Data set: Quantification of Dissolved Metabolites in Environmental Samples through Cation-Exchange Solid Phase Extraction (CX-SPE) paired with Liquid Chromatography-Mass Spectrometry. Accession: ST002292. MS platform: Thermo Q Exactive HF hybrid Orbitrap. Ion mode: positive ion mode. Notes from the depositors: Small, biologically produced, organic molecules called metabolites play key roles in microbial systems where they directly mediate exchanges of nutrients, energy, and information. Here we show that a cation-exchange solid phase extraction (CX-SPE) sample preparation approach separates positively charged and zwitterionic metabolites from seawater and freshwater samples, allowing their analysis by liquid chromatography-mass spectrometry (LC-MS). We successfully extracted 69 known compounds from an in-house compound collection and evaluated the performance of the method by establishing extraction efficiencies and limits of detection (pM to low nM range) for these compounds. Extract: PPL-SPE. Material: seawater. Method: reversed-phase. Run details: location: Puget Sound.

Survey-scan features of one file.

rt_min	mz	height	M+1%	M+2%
0.64	308.866	4.2e5	-	-
0.64	169.965	3.5e5	-	-
0.65	292.887	4.8e5	-	-
0.65	177.946	4.3e5	-	-
0.65	398.734	4.3e5	-	-
0.65	202.874	4.2e5	-	-
0.65	225.926	3.7e5	-	-
0.65	338.778	3.6e5	-	-
0.65	194.842	2.1e5	-	-
0.65	252.887	4.6e5	-	-
0.65	216.940	4.6e5	-	-
0.65	186.897	4.3e5	-	-
0.65	194.878	4.1e5	-	-
0.65	376.750	3.9e5	-	-
0.65	178.865	3.9e5	-	-
0.65	310.846	3.7e5	-	-
0.65	238.821	3.7e5	-	-
0.65	480.684	3.6e5	-	-
0.65	293.827	3.4e5	-	-
0.65	320.789	2.9e5	-	-
0.65	241.904	2.8e5	-	-
0.65	235.869	2.7e5	-	-
0.65	486.719	2.5e5	-	-
0.66	536.646	4.9e5	-	-
0.66	486.633	4.9e5	-	-
0.66	289.833	4.8e5	-	-
0.66	416.734	4.7e5	-	-
0.66	318.792	4.5e5	-	-
0.66	534.649	4.5e5	-	-
0.66	658.511	4.0e5	-	-
0.66	422.682	3.8e5	-	-
0.66	364.767	3.5e5	-	-
0.66	192.881	3.3e5	-	-
0.66	474.693	3.2e5	-	-
0.66	252.837	3.2e5	-	-
0.66	326.823	3.1e5	-	-
0.66	522.623	3.1e5	-	-
0.66	538.643	3.0e5	-	-
0.66	333.812	2.8e5	-	-
0.66	436.706	2.7e5	-	-
0.66	407.748	2.5e5	-	-
0.66	652.563	2.5e5	-	-
0.66	349.789	2.4e5	-	-
0.66	402.797	2.3e5	-	-
0.66	306.808	2.3e5	-	-
0.66	368.804	2.1e5	-	-
0.66	646.528	4.7e5	-	-
0.66	428.674	4.7e5	-	-
0.66	392.717	4.3e5	-	-
0.66	600.553	4.1e5	-	-
0.66	588.569	4.1e5	-	-
0.66	390.720	4.0e5	-	-
0.66	464.664	4.0e5	-	-
0.66	594.604	3.8e5	-	-
0.66	660.508	3.7e5	-	-
0.66	422.725	3.6e5	-	-
0.66	399.707	3.5e5	-	-
0.66	460.757	3.4e5	-	-
0.66	716.469	3.4e5	-	-
0.66	640.538	3.2e5	-	-
0.66	718.466	3.1e5	-	-
0.66	602.550	3.0e5	-	-
0.66	344.839	3.0e5	-	-
0.66	546.710	3.0e5	-	-
0.66	596.601	2.8e5	-	-
0.66	656.513	2.8e5	-	-
0.66	698.496	2.8e5	-	-
0.66	462.753	2.6e5	-	-
0.66	393.716	2.3e5	-	-
0.66	710.522	2.1e5	-	-
0.67	222.879	4.5e5	-	-
0.67	212.839	4.4e5	-	-
0.67	214.836	4.2e5	-	-
0.67	670.520	4.2e5	-	-
0.67	280.838	3.9e5	-	-
0.67	562.589	3.9e5	-	-
0.67	706.483	3.8e5	-	-
0.67	554.603	3.5e5	-	-
0.67	444.674	3.4e5	-	-
0.67	765.510	2.7e5	-	-
0.67	282.835	2.5e5	-	-
0.67	828.390	4.9e5	-	-
0.67	450.665	4.7e5	-	-
0.67	508.624	4.7e5	-	-
0.67	622.544	4.6e5	-	-
0.67	708.479	4.5e5	-	-
0.67	612.561	4.5e5	-	-
0.67	720.490	4.3e5	-	-
0.67	726.481	4.2e5	-	-
0.67	826.393	4.2e5	-	-
0.67	392.706	4.2e5	-	-
0.67	538.598	4.1e5	-	-
0.67	624.541	3.9e5	-	-
0.67	824.396	3.6e5	-	-
0.67	320.771	3.5e5	-	-
0.67	654.514	3.4e5	-	-
0.67	480.640	3.3e5	-	-
0.67	672.560	3.2e5	-	-
0.67	340.793	2.6e5	-	-
0.67	496.644	2.6e5	-	-
